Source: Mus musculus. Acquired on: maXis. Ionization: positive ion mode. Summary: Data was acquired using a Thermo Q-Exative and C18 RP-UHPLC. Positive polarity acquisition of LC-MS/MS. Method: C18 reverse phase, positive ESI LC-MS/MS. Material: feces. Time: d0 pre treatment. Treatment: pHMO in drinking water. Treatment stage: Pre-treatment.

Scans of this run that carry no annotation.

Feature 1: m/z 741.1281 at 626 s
117.0855 29
361.2003 32
389.2391 23
409.2347 33
439.2564 28
447.2689 41
461.2631 24
490.2903 26
548.3215 29
692.0900 26
692.7702 28
700.4183 27
700.9207 23
741.1269 999

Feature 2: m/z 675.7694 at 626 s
117.0853 580
233.1628 583
361.2045 599
389.2277 698
409.2484 611
409.7569 559
447.2710 862
505.3095 999
511.3032 583
540.3220 537
563.3393 568
593.3506 534
621.3839 838
629.0513 751

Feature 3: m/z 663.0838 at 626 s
117.0855 75
190.8950 41
345.1927 61
376.2165 39
380.2214 37
380.7488 32
433.2484 44
438.2629 37
438.7683 36
460.2749 47
489.7983 32
491.2909 49
554.3539 33
663.0811 999

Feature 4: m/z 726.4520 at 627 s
263.1725 50
275.1258 30
321.1824 34
330.1849 30
338.6863 38
351.1982 30
488.3010 31
497.7971 34
554.8427 32
677.4235 61
678.0938 77
678.4236 31
689.6608 32
726.4528 999

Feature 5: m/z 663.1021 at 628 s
157.1014 29
344.7047 26
351.2186 32
373.2317 43
375.2256 26
389.2419 34
402.2495 31
409.2602 33
431.2819 38
447.2816 30
468.7922 26
491.3071 35
563.3642 37
663.1006 999

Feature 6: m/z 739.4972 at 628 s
322.1904 554
417.2533 485
432.7603 514
449.2597 526
493.2893 534
505.3235 505
548.8527 526
563.3687 611
679.4415 566
692.4581 530
725.4521 619
735.8141 716
736.1362 999
736.4755 858

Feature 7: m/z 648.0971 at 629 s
87.0387 64
108.0830 62
117.0889 72
175.1301 65
371.2383 62
380.2337 68
389.2424 87
409.7593 67
438.2825 86
448.3074 69
467.3043 63
505.3262 86
621.4028 78
648.0948 999

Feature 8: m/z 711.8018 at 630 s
117.0859 54
186.1212 46
233.1704 31
419.2563 37
445.2735 33
477.2958 29
504.3175 43
504.8155 38
521.3286 37
663.0939 66
663.4363 34
665.4325 31
678.4372 53
711.8037 999

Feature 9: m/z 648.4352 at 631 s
108.0848 22
186.1206 24
313.1925 22
331.2000 26
351.2210 28
380.2442 30
389.2499 28
400.7570 31
448.2911 32
505.3343 46
554.3621 25
621.4131 41
628.7607 22
648.4340 999

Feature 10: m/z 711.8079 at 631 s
117.0904 27
417.2513 27
417.7646 31
447.2890 28
475.3061 24
496.8257 24
504.3197 29
533.3386 23
662.7810 22
663.1157 22
663.4412 43
664.1062 23
706.8552 21
711.8063 999

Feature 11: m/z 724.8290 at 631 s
103.0732 386
389.2463 386
391.2224 391
438.2834 437
439.2811 399
467.3059 514
497.3118 541
505.3353 509
555.3593 386
677.4465 407
677.7792 386
721.1459 999
721.4745 667
722.1304 426

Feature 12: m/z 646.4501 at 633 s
117.0911 579
313.1954 726
331.2077 529
371.2349 479
380.2399 766
389.2506 861
409.2657 529
438.2831 434
447.2882 999
466.2927 503
467.3015 840
563.3737 659
621.4163 712
622.4113 449

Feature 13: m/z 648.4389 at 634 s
313.1960 24
380.2435 40
389.2516 30
409.2615 27
438.2802 23
447.2912 30
467.3062 30
496.3310 24
505.3300 28
563.3779 33
645.6725 40
645.9226 28
646.1770 23
648.4389 999

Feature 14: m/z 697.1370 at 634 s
108.0884 28
175.1331 55
233.1738 29
424.2723 38
453.2921 31
453.7829 28
454.2941 35
496.3231 26
511.3340 31
512.3408 26
648.0959 34
648.4348 63
648.7734 43
697.1370 999

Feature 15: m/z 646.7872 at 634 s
117.0908 550
313.1952 724
342.2126 373
380.2445 999
389.2498 588
409.2642 684
438.2840 602
447.2897 847
467.3033 581
496.3259 558
496.8243 426
505.3304 451
525.3515 461
621.4228 481

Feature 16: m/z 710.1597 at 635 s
117.0907 954
389.2516 999
405.2463 585
438.2838 533
438.7913 634
447.2917 888
467.3170 759
475.3040 727
482.3058 588
504.3258 675
563.3723 630
679.4597 613
707.1329 800
707.4924 578

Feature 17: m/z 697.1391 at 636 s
380.2426 17
409.2638 21
438.2873 33
447.2925 26
453.2942 18
466.2918 18
467.3055 18
482.8189 21
603.3876 20
648.4416 17
648.7764 17
649.4366 17
679.4591 23
697.1384 999

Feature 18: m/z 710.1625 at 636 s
157.1007 590
157.1221 532
373.2370 690
409.2595 675
417.2592 524
438.2909 633
446.2831 837
447.2939 687
504.3270 999
505.3373 594
533.3631 609
621.4221 744
706.8060 648
707.1309 968

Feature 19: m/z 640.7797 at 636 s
351.2263 417
371.2408 430
380.2437 553
389.2493 999
409.2686 587
409.7769 421
438.2868 766
438.7847 460
447.2893 573
467.3066 928
467.8073 424
496.3321 665
525.3494 414
563.3658 557

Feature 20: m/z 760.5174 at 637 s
453.7935 38
490.3070 46
491.3220 45
540.3566 42
621.4108 36
648.4453 54
679.4648 44
696.8146 37
711.4841 69
711.8201 63
712.1516 62
712.8214 36
713.7911 39
760.5174 999

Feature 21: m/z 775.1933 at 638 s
117.0930 50
151.0969 44
374.2280 42
389.2563 45
425.2536 46
429.2903 45
483.3008 49
496.8331 50
512.3270 46
548.8575 42
599.2121 43
657.9492 58
696.7958 66
775.1946 999

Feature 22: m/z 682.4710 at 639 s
115.0744 34
117.0914 30
345.2131 30
380.2437 36
431.2879 42
433.2808 52
489.3192 42
491.3273 36
518.3506 34
547.3760 29
621.4275 42
663.4712 30
667.6895 30
682.4714 999

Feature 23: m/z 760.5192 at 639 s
343.2229 29
351.2333 34
388.2614 36
403.2539 37
432.2802 41
438.8007 41
446.2908 35
461.8022 32
505.3411 59
623.4661 37
696.8101 48
712.1868 39
737.5004 30
760.5208 999

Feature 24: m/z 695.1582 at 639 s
117.0944 450
313.1987 441
366.7366 726
395.2565 746
409.2738 412
424.2789 538
438.2880 507
525.3484 368
535.3506 352
648.4517 711
648.7845 607
692.9637 543
693.2111 999
693.4665 479

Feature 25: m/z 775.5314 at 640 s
117.0936 75
273.1910 127
396.2394 77
425.2722 91
438.2924 98
483.3058 77
570.3774 95
682.4822 74
696.8030 117
697.4850 126
698.1441 85
737.4972 84
764.9125 75
775.5302 999

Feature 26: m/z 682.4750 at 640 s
99.0842 22
115.0810 18
117.0934 19
157.1057 20
375.2479 19
409.2753 26
433.2877 29
447.2980 31
518.3588 23
518.8550 18
621.4339 23
665.4523 18
679.4623 23
682.4753 999

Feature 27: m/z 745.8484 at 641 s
108.0865 37
371.2465 36
373.2425 41
375.2383 35
380.7487 37
381.2406 36
482.8180 40
540.3668 51
584.8828 36
695.4627 38
696.8273 45
697.4832 59
740.2666 49
745.8483 999

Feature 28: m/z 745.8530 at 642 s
117.0955 25
381.7499 27
391.2357 27
395.2643 24
401.2559 22
447.2935 23
467.3093 22
489.3344 21
696.8207 33
697.1567 32
697.4872 22
697.8219 34
740.5352 23
745.8539 999

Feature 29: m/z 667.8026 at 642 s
90.9786 34
233.1855 29
351.2337 33
380.2569 42
380.7634 31
389.2579 36
409.2750 52
409.7791 61
438.7975 39
467.3187 40
505.3459 39
621.4332 30
648.4520 29
667.8020 999

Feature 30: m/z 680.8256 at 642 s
179.1190 619
342.2266 999
373.2461 714
380.2548 759
389.2563 737
431.2859 850
438.3019 723
447.3021 863
461.3112 768
489.3248 809
496.3318 845
525.3640 656
554.3847 936
576.3994 755

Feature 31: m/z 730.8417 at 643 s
158.9726 39
380.2556 42
395.2599 39
409.7793 39
417.2789 39
446.7907 42
496.3382 49
518.3644 41
525.8722 38
533.3664 44
563.3723 41
682.1432 79
682.4807 62
730.8430 999

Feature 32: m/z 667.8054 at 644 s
389.2604 34
409.2787 20
438.2968 49
447.3034 53
467.3186 43
497.8468 20
505.3485 27
526.3573 19
564.4037 32
583.4019 26
613.4244 19
621.4293 24
643.9327 18
667.8044 999

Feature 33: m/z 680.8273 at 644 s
371.2461 745
373.2488 999
380.2533 561
389.2605 967
409.2751 794
431.2933 759
433.2823 879
438.2944 688
438.7960 710
447.3063 720
460.8156 597
496.3374 710
563.3934 561
607.4167 636

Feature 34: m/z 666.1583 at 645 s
380.2566 491
389.2632 624
409.2804 514
409.7825 416
438.3019 966
438.7994 428
447.3034 999
467.3237 688
467.8258 577
495.3407 450
505.3519 676
525.3716 563
563.3916 352
621.4368 585

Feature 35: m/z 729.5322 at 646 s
374.2515 219
389.2570 209
408.7700 230
417.2838 256
431.2838 241
447.3069 311
475.3245 266
504.3466 209
682.1592 999
682.4850 317
682.8200 454
683.4834 239
725.8210 257
726.5114 207

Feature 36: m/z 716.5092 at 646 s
157.1100 61
366.2434 48
389.2602 47
409.7795 49
438.3011 48
453.3011 51
563.3947 45
667.4751 101
667.8087 95
668.1381 54
668.4819 64
682.4665 46
696.8257 45
716.5101 999

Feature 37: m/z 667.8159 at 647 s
175.1396 21
351.2378 21
371.2570 20
380.2623 31
389.2688 41
409.2821 25
438.8125 18
447.3128 33
467.3252 27
505.3551 27
525.3678 21
563.4052 24
621.4384 25
667.8184 999

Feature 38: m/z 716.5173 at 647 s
175.1418 35
380.7642 38
389.2589 33
424.7950 44
438.3014 33
477.3172 32
540.8817 33
667.4805 68
667.8111 82
668.1467 65
671.7360 29
679.4803 29
709.4815 29
716.5169 999

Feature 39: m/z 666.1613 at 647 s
117.0970 514
313.2104 437
351.2397 553
389.2674 999
409.2816 499
438.3058 446
447.3093 934
467.3288 566
496.3502 480
505.3602 442
554.3917 444
563.4006 719
621.4415 636
622.4498 448

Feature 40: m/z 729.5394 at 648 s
117.0996 853
179.1231 726
313.2074 939
389.2627 741
417.2832 726
438.8057 893
467.8284 999
504.8462 818
525.3712 807
621.4365 812
679.4938 919
682.4954 853
725.8476 898
726.5157 762

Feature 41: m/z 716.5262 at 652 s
117.0959 34
157.1327 19
389.2730 18
409.2840 26
424.2932 23
438.3144 21
447.3122 22
569.4025 21
651.4691 22
667.4967 30
667.8239 19
668.1574 37
668.4781 23
716.5257 999

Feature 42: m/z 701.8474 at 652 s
90.9816 46
357.2476 41
373.2621 42
375.2582 37
402.2825 38
408.2824 37
409.2853 67
410.2834 38
467.3264 41
505.3599 40
525.3810 42
665.4910 38
679.5072 56
701.8498 999

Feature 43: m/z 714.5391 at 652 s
395.7826 567
409.2911 567
419.2825 448
424.2953 709
438.3156 561
453.3172 999
467.3286 624
467.8329 454
622.4594 454
667.4875 526
667.8247 980
668.1622 980
679.4935 444
711.4679 495

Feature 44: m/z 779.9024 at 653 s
87.0523 56
99.0877 84
133.0931 55
437.3033 52
461.3085 99
491.3488 71
496.3564 65
526.3856 73
667.4795 74
681.4608 89
711.7925 53
730.8804 66
731.2023 74
779.9014 999

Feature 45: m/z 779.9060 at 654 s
175.1443 56
238.1572 47
313.7362 46
423.2877 47
454.3416 50
461.3237 58
490.3345 58
519.8691 63
563.4016 58
606.4374 80
606.9266 62
701.5269 67
775.3854 52
779.9055 999

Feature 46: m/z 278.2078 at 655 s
91.0604 412
105.0769 454
117.0777 619
155.0969 297
178.0912 248
179.0971 388
191.0978 999
192.1032 215
203.0975 302
204.1044 500
205.1137 619
218.1238 591
233.1476 511
278.2073 210

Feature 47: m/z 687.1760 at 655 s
342.2389 44
438.8183 44
447.3171 54
458.3199 44
467.3411 66
467.8471 76
505.3740 50
525.3732 48
525.8767 47
621.4498 44
667.4816 51
667.8249 84
685.5029 56
687.1771 999

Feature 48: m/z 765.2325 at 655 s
392.2631 38
409.2918 42
409.7971 43
410.2800 52
439.3102 85
497.3406 49
518.3751 45
554.4113 49
621.5082 36
701.5081 39
707.5101 40
716.5256 72
716.8659 81
765.2298 999

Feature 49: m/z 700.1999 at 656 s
117.0981 463
380.7712 374
402.2848 630
431.3047 473
431.8056 356
438.3163 416
447.3184 426
460.3286 384
491.3535 437
518.3699 620
549.3928 379
696.4971 549
697.0057 999
697.2451 649

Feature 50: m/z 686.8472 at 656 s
117.0994 49
379.2685 33
380.2743 43
389.2762 34
438.3177 44
438.8148 32
447.3217 75
466.8256 32
467.3380 56
505.3740 41
525.3900 31
563.4138 57
679.4947 44
686.8474 999

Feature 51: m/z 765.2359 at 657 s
99.0852 49
409.2911 53
438.3256 65
439.3188 45
467.3376 54
525.3714 52
563.4139 57
584.4099 76
613.4421 44
716.1884 63
716.5459 66
716.8568 86
737.5510 43
765.2347 999

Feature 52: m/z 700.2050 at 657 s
117.1004 708
158.9808 645
344.2423 677
373.2639 955
389.2734 708
402.2852 931
409.2915 975
447.3212 999
496.3603 840
554.4047 784
679.5098 752
696.7504 907
697.0121 704
697.2664 764

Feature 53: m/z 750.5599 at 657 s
331.2372 49
388.2711 50
438.8160 47
496.8632 53
504.3715 69
579.4003 52
701.5192 57
701.8572 54
702.1952 85
702.5195 63
708.0173 54
731.5452 57
747.5690 43
750.5583 999

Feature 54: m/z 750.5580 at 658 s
115.0843 42
175.1385 39
186.1349 46
330.2185 37
419.2998 35
533.3883 35
662.5052 34
701.5197 56
701.8510 92
702.1909 65
702.5264 64
703.2015 35
707.7512 47
750.5585 999

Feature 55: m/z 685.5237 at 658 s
117.0992 518
215.1573 508
371.2634 621
389.2727 592
409.2922 621
438.3132 542
447.3214 660
467.3351 631
496.3616 960
505.3657 584
563.4165 536
621.4608 999
679.5030 557
682.5029 521

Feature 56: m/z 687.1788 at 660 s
157.1104 16
313.2149 27
351.2484 21
389.2743 22
438.3132 23
447.3223 34
467.3398 18
525.3885 20
554.4016 20
563.4130 28
621.4576 21
679.5065 23
685.4881 45
687.1792 999

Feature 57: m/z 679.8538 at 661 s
215.1542 314
331.2264 521
351.2406 692
380.2683 707
380.7719 524
409.2938 845
438.3184 680
439.3217 470
447.3217 999
467.3394 582
467.8383 558
496.8659 439
505.3703 870
554.4003 317

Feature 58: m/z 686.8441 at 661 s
117.0993 23
186.1349 39
380.2676 27
389.2771 30
409.2910 37
438.3166 39
447.3210 52
467.3392 31
496.3584 36
525.3826 29
563.4127 32
621.4559 28
679.4976 26
686.8438 999

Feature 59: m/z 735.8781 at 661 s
233.1929 44
409.2867 48
438.3134 52
453.3231 62
453.8243 44
467.8485 48
677.5013 43
686.8424 88
687.1733 101
687.5133 155
687.8339 44
709.5124 55
734.3135 46
735.8778 999

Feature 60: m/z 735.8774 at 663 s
117.0994 83
175.1408 32
419.2809 26
453.8291 36
482.8447 33
512.3707 23
540.8923 32
679.5030 26
686.8398 51
687.1746 53
687.5106 126
687.8429 45
733.7651 29
735.8762 999

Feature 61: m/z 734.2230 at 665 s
361.2428 197
366.2496 187
389.2742 221
419.2825 193
424.8221 249
453.3184 281
453.8257 196
482.3426 187
511.3689 210
686.8455 841
687.1719 999
687.5070 498
687.8438 290
689.1707 197

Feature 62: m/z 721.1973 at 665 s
242.2985 52
331.2280 57
371.2760 51
431.3044 68
438.3153 63
505.3596 67
519.3846 51
558.3933 52
670.9940 63
693.8963 56
701.8457 92
702.1951 61
719.0181 51
721.2002 999

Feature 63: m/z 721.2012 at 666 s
115.0863 73
157.1282 57
338.7233 49
373.2599 68
377.2452 50
402.2806 66
438.3097 57
438.8124 41
461.3284 45
467.8354 43
489.3429 52
701.5087 43
719.0156 50
721.1985 999

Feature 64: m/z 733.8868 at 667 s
255.1738 284
266.1931 326
395.2758 470
409.2834 862
438.3082 287
460.8143 284
467.3390 526
569.4104 308
686.8340 897
687.1770 999
687.5079 946
687.8426 331
688.2036 376
730.8541 294

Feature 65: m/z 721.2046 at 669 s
115.0819 27
117.0987 33
389.2772 66
409.2991 31
431.3021 35
438.3150 36
447.3236 31
460.3311 28
467.8391 30
518.3878 26
526.3798 32
554.4019 33
621.4550 27
721.2054 999

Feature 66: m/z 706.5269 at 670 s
115.0819 67
380.8047 42
409.2915 65
447.3231 91
466.3361 61
496.3566 61
505.3694 57
555.4087 51
563.4176 79
621.4620 81
686.8505 57
687.1920 45
702.5228 55
706.5264 999

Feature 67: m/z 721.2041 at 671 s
175.1420 21
373.2609 46
380.2691 18
431.3062 19
431.8058 21
432.3118 19
447.3174 19
460.3280 38
489.3507 21
491.3407 20
505.3675 21
518.8800 19
604.4481 24
721.2040 999

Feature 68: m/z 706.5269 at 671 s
117.0991 50
313.2183 46
351.2523 57
380.2685 77
380.7727 35
389.2760 39
409.2896 52
409.7885 38
438.3161 68
438.8195 35
467.8398 70
525.8937 48
679.4996 37
706.5264 999

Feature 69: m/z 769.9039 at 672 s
205.1561 85
233.1871 157
273.2206 85
388.2779 92
417.2826 88
446.3498 88
591.4171 111
675.5373 82
720.2143 86
720.8667 226
721.2021 149
721.5352 243
721.8690 99
769.9023 999

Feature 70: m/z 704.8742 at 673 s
117.0981 805
175.1447 697
186.1349 559
351.2449 572
371.2618 605
389.2707 710
409.2902 844
438.3087 631
447.3189 667
467.3357 657
496.3626 999
621.4548 581
679.5054 615
686.8376 608

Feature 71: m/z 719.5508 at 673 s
335.2344 700
343.2323 556
380.7678 570
402.2858 723
409.2905 909
438.3102 773
460.3224 850
460.8279 918
467.3312 999
489.3523 931
491.3475 656
496.8608 574
518.3748 624
679.4991 755

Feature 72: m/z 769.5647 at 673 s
158.9741 93
380.2669 94
380.7683 126
395.2727 137
429.4055 103
447.3171 139
525.3748 115
563.4188 141
621.4694 111
706.1941 114
720.8727 214
721.1944 218
721.8790 140
769.5668 999

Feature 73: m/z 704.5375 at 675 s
157.1129 368
175.1429 426
186.1378 522
331.2295 299
351.7501 293
389.2698 478
409.2912 658
438.3114 999
438.8105 633
447.3218 457
467.3366 766
496.3524 291
563.4088 482
679.5007 486

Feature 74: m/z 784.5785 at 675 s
186.1298 105
194.1282 109
331.2357 110
352.2401 109
392.2661 102
439.3113 144
591.4387 140
706.1895 118
706.8694 153
721.2015 225
737.5366 120
738.5570 105
767.9152 107
784.5781 999

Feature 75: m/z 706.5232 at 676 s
117.0979 22
313.2168 32
371.2606 24
380.2690 23
409.2882 23
438.3135 31
438.8135 20
447.3173 37
467.3307 21
468.3363 26
496.3546 26
505.3622 25
679.5037 33
706.5233 999

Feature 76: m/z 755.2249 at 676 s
381.2597 97
415.2077 108
419.2855 125
460.3296 134
554.4146 136
554.9220 97
596.4617 97
706.1942 236
706.5269 375
706.8542 314
708.1390 95
711.2828 148
750.2137 100
755.2194 999

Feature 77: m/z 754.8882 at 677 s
117.0944 90
186.1374 100
380.2659 78
467.3405 110
473.3551 76
482.8342 90
505.3578 81
540.3763 116
706.1868 271
706.5204 410
706.8486 184
749.5035 77
750.2820 83
754.8868 999

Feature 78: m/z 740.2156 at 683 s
101.1080 64
144.0821 67
157.1215 67
373.2631 75
402.2995 119
402.7809 83
438.3138 90
497.8619 83
518.3703 117
646.5859 68
693.0188 73
731.3953 67
736.7820 72
740.2137 999

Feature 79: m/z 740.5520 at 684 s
101.1040 47
215.1599 43
221.0181 68
351.2544 50
389.2699 78
433.2998 47
453.8179 44
496.8790 43
547.3958 47
665.4897 46
737.2781 59
737.5370 51
738.5498 54
740.5507 999

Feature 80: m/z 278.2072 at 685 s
91.0590 364
105.0767 547
117.0768 531
129.0775 320
155.0951 346
178.0880 390
179.0954 329
191.0968 999
203.0984 438
204.1056 389
205.1131 495
218.1223 797
233.1473 674
278.2081 247

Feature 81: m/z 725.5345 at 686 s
165.1124 80
248.1763 86
389.2728 126
409.2877 120
438.3129 105
447.3404 95
467.3348 98
570.8929 83
693.4618 84
706.1878 104
706.5303 140
706.8555 97
722.4972 91
725.5385 999

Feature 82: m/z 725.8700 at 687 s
117.0942 53
351.2414 53
389.2770 37
438.8152 49
467.3350 51
496.3508 43
496.8498 34
526.3771 47
583.4227 47
680.5891 34
699.5248 35
721.0299 40
723.5197 34
725.8699 999

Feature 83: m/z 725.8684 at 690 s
117.0985 36
313.2088 48
380.2631 52
409.2922 42
438.3162 40
467.3318 38
495.8525 29
496.3540 50
497.3513 35
505.3588 30
525.3780 26
563.4025 32
679.4905 27
725.8694 999

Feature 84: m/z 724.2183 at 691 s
117.0976 686
175.1407 399
313.2201 471
331.2290 366
380.2616 722
438.3119 999
438.8186 376
447.3149 409
525.3874 518
554.9103 501
563.4045 382
679.4834 369
719.9407 406
721.1930 399

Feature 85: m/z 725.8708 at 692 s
186.1375 29
371.2594 31
380.2656 35
389.2701 24
409.2861 30
409.7877 31
438.3081 55
447.3189 47
467.3293 65
505.3709 43
525.3869 24
563.4011 34
583.9280 24
725.8704 999

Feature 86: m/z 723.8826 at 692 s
117.0981 851
186.1339 739
342.2340 731
380.2659 655
380.7701 975
389.2708 999
438.3142 867
467.3348 783
505.3666 851
506.3696 579
525.8773 551
563.4043 727
621.4540 679
719.5438 543

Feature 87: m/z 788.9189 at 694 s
223.1628 227
247.8417 204
343.2614 171
390.1036 186
429.3185 171
467.8308 186
475.8267 178
496.8549 301
547.8865 178
576.4172 181
583.4116 183
740.5507 344
741.2109 181
788.9090 999

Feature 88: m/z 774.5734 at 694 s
351.2372 124
409.7821 145
454.3470 129
525.8983 142
576.3934 147
576.9253 129
679.4881 159
725.5359 285
725.8767 424
726.2117 380
726.7405 181
726.8956 150
762.7183 142
774.5743 999

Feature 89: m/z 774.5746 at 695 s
186.1302 114
195.8192 130
273.2102 122
331.2392 165
380.2691 127
433.3202 122
447.3197 140
482.3344 113
496.3553 118
725.5419 580
725.8619 421
726.2104 431
726.5462 116
774.5778 999

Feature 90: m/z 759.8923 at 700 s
213.0226 130
215.1519 158
363.9050 148
409.2896 205
451.3131 134
458.3223 142
480.3417 130
490.3440 168
496.8587 138
507.4972 128
526.3674 140
739.8914 128
740.1619 170
759.8993 999

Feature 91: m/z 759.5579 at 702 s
117.0947 243
157.1190 169
302.2241 162
380.2751 160
431.3041 180
467.3337 329
489.3476 249
491.3421 202
555.4181 160
613.4248 171
654.9935 167
754.9688 182
757.9323 171
759.5576 999
